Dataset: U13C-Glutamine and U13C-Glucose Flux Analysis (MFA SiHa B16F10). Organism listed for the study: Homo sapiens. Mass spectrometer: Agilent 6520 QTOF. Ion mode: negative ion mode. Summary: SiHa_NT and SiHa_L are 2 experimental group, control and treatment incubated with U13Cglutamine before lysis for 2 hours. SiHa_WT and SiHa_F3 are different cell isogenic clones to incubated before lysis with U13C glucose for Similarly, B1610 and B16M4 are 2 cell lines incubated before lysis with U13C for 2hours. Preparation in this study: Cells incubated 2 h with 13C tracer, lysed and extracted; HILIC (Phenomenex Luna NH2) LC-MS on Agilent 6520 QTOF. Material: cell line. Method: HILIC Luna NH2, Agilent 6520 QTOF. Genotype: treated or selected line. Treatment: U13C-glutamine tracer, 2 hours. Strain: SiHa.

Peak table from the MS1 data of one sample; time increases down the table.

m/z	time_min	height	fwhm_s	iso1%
871.304	20.31	1.4e3	26	-
344.033	20.31	1.2e3	9	-
120.038	20.31	9.8e2	33	-
522.920	20.33	3.2e3	28	-
519.848	20.33	2.3e3	10	-
564.928	20.33	1.4e3	13	-
134.968	20.33	1.3e3	13	-
404.998	20.33	1.3e3	22	-
606.069	20.33	1.2e3	32	-
296.878	20.33	1.1e3	12	-
177.028	20.33	1.0e3	6	-
441.943	20.33	1.0e3	18	-
275.881	20.34	1.6e3	43	-
526.927	20.34	1.4e3	23	-
403.553	20.34	1.3e3	15	-
620.889	20.34	1.2e3	20	-
475.307	20.34	1.0e3	16	-
338.983	20.36	2.2e3	18	-
535.430	20.36	1.3e3	21	-
392.903	20.38	2.9e3	33	-
78.960	20.38	2.0e3	30	-
622.828	20.38	1.6e3	30	-
252.924	20.38	1.5e3	26	-
623.931	20.38	1.5e3	13	-
411.065	20.38	1.4e3	20	-
535.082	20.38	1.2e3	26	-
252.869	20.38	9.9e2	24	-
583.942	20.39	2.4e3	6	-
546.944	20.39	2.2e3	31	-
156.985	20.39	1.9e3	16	-
529.965	20.39	1.6e3	16	-
330.993	20.39	1.4e3	27	-
345.015	20.39	1.2e3	47	-
444.952	20.39	1.1e3	22	-
871.803	20.39	1.0e3	23	73
554.928	20.41	1.7e3	14	-
265.004	20.41	1.4e3	57	-
254.958	20.41	1.2e3	21	-
502.838	20.41	1.1e3	34	-
516.445	20.41	1.0e3	15	-
503.997	20.43	3.4e3	25	-
273.883	20.43	2.0e3	182	-
529.969	20.43	1.5e3	24	-
717.898	20.43	1.2e3	6	-
410.563	20.44	2.8e3	24	-
517.471	20.44	1.6e3	28	91
525.436	20.44	1.1e3	16	-
249.015	20.44	9.8e2	8	-
413.824	20.46	2.2e3	10	-
312.985	20.46	2.0e3	59	-
536.446	20.46	1.6e3	28	66
662.906	20.46	1.1e3	18	-
355.856	20.46	1.0e3	47	-
276.879	20.48	2.0e3	75	-
604.910	20.48	1.6e3	35	-
717.908	20.48	1.5e3	22	-
1041.037	20.48	1.0e3	25	-
587.955	20.49	2.8e3	36	-
739.883	20.49	2.0e3	32	-
555.431	20.49	1.0e3	25	-
408.011	20.51	3.1e3	34	-
583.942	20.51	2.7e3	17	-
436.969	20.51	2.2e3	83	35
548.944	20.51	2.0e3	24	-
434.971	20.51	1.4e3	28	-
681.880	20.51	1.2e3	12	-
579.817	20.53	2.4e3	67	-
311.469	20.53	2.1e3	31	-
574.929	20.53	1.5e3	7	-
330.996	20.53	1.3e3	5	-
645.910	20.53	1.2e3	36	-
508.995	20.53	1.1e3	31	-
176.896	20.54	3.4e3	156	-
535.948	20.54	3.0e3	25	-
549.946	20.54	2.6e3	35	-
682.792	20.54	1.0e3	34	-
350.457	20.56	1.9e3	25	-
254.903	20.56	1.2e3	7	-
416.266	20.56	1.2e3	19	-
478.841	20.56	1.0e3	37	-
463.977	20.58	2.9e3	32	-
416.873	20.58	2.2e3	62	-
643.919	20.58	1.4e3	31	-
193.053	20.58	1.3e3	45	-
273.005	20.58	1.0e3	13	-
264.474	20.58	1.0e3	25	-
577.820	20.59	2.4e3	50	-
428.025	20.59	1.7e3	26	-
356.994	20.59	1.7e3	45	-
330.993	20.59	1.2e3	34	-
625.929	20.59	1.2e3	35	-
264.003	20.61	1.8e3	25	-
449.000	20.61	1.6e3	42	-
663.902	20.61	1.4e3	20	-
176.981	20.63	1.6e3	5	-
295.889	20.63	1.4e3	74	-
416.268	20.63	1.2e3	36	-
434.972	20.63	1.2e3	22	-
276.931	20.63	1.1e3	7	-
344.028	20.63	1.1e3	14	-
659.869	20.63	1.0e3	44	-
272.091	20.64	2.1e3	26	-
211.915	20.64	1.4e3	12	-
317.892	20.64	1.2e3	63	-
755.864	20.64	1.2e3	39	-
271.883	20.66	1.6e3	17	-
177.037	20.66	1.5e3	5	-
254.897	20.66	1.5e3	13	-
308.076	20.68	3.1e3	123	-
253.021	20.68	2.0e3	191	-
356.849	20.68	1.3e3	89	-
399.864	20.69	1.7e3	48	-
271.097	20.69	1.1e3	34	-
605.915	20.71	1.1e3	7	-
308.883	20.71	1.1e3	13	-
198.955	20.71	1.0e3	29	-
176.979	20.74	1.7e3	19	-
276.925	20.74	1.2e3	17	-
134.972	20.74	1.2e3	10	-
273.010	20.74	1.1e3	65	-
373.864	20.76	9.8e2	10	-
332.870	20.78	1.1e3	15	-
514.951	20.78	1.1e3	10	-
311.093	20.79	2.7e3	111	-
264.008	20.79	1.5e3	27	-
196.992	20.79	1.4e3	95	-
254.961	20.79	1.2e3	10	-
192.949	20.81	1.9e3	9	-
236.861	20.83	1.7e3	38	-
308.838	20.84	2.5e3	42	-
236.868	20.84	1.8e3	11	-
368.804	20.84	1.5e3	17	-
344.032	20.84	1.3e3	45	-
193.054	20.86	1.2e3	13	-
416.269	20.88	1.6e3	36	-
193.903	20.88	1.3e3	42	-
175.956	20.88	9.7e2	58	-
208.935	20.89	2.5e3	90	-
296.881	20.89	1.0e3	22	-
330.898	20.91	3.0e3	177	-
254.903	20.91	1.7e3	9	-
260.921	20.91	1.6e3	10	-
408.822	20.91	1.1e3	11	-
275.880	20.96	1.6e3	23	-
211.915	20.96	1.6e3	17	-
312.838	20.96	1.3e3	17	-
236.864	20.98	1.5e3	40	-
168.964	20.98	1.4e3	46	-
368.808	20.98	1.4e3	7	-
286.912	20.99	3.1e3	82	-
254.956	20.99	1.4e3	19	-
134.935	20.99	1.3e3	91	-
452.826	20.99	1.2e3	61	-
413.851	21.01	2.1e3	7	-
146.037	21.03	1.0e3	36	-
332.863	21.04	1.6e3	10	-
475.300	21.06	9.8e2	36	-
364.889	21.08	1.3e3	26	-
285.097	21.09	1.3e3	88	-
492.800	21.09	1.2e3	11	-
428.835	21.09	1.1e3	28	-
413.874	21.11	2.0e3	11	-
553.820	21.11	1.1e3	13	-
235.923	21.13	1.2e3	30	-
177.032	21.16	1.3e3	15	-
390.818	21.16	1.1e3	15	-
259.921	21.18	2.8e3	82	-
449.290	21.18	1.7e3	121	34
288.910	21.18	1.7e3	66	-
192.070	21.18	1.1e3	132	-
271.881	21.21	1.7e3	75	-
276.926	21.21	1.0e3	10	-
475.303	21.23	1.2e3	37	-
198.955	21.23	1.1e3	8	-
459.309	21.23	1.1e3	29	-
250.872	21.23	9.9e2	8	-
432.831	21.24	1.7e3	63	-
492.796	21.24	1.3e3	56	-
554.814	21.24	1.0e3	69	-
350.860	21.26	2.6e3	116	34
249.018	21.26	1.6e3	25	-
264.005	21.26	1.6e3	11	-
176.977	21.26	1.3e3	13	-
314.886	21.26	1.1e3	9	-
270.931	21.28	3.3e3	18	-
288.908	21.28	1.6e3	10	-
176.980	21.28	1.6e3	74	-
248.973	21.29	1.2e3	9	-
413.851	21.31	2.5e3	9	-
193.056	21.31	1.1e3	18	-
252.867	21.31	1.1e3	12	-
368.805	21.33	1.4e3	13	-
208.070	21.33	1.4e3	50	-
408.827	21.33	1.2e3	18	-
595.784	21.33	1.1e3	14	-
461.290	21.33	1.0e3	32	-
146.039	21.33	1.0e3	29	-
177.037	21.34	1.1e3	10	-
196.994	21.36	1.0e3	13	-
340.893	21.38	1.1e3	10	-
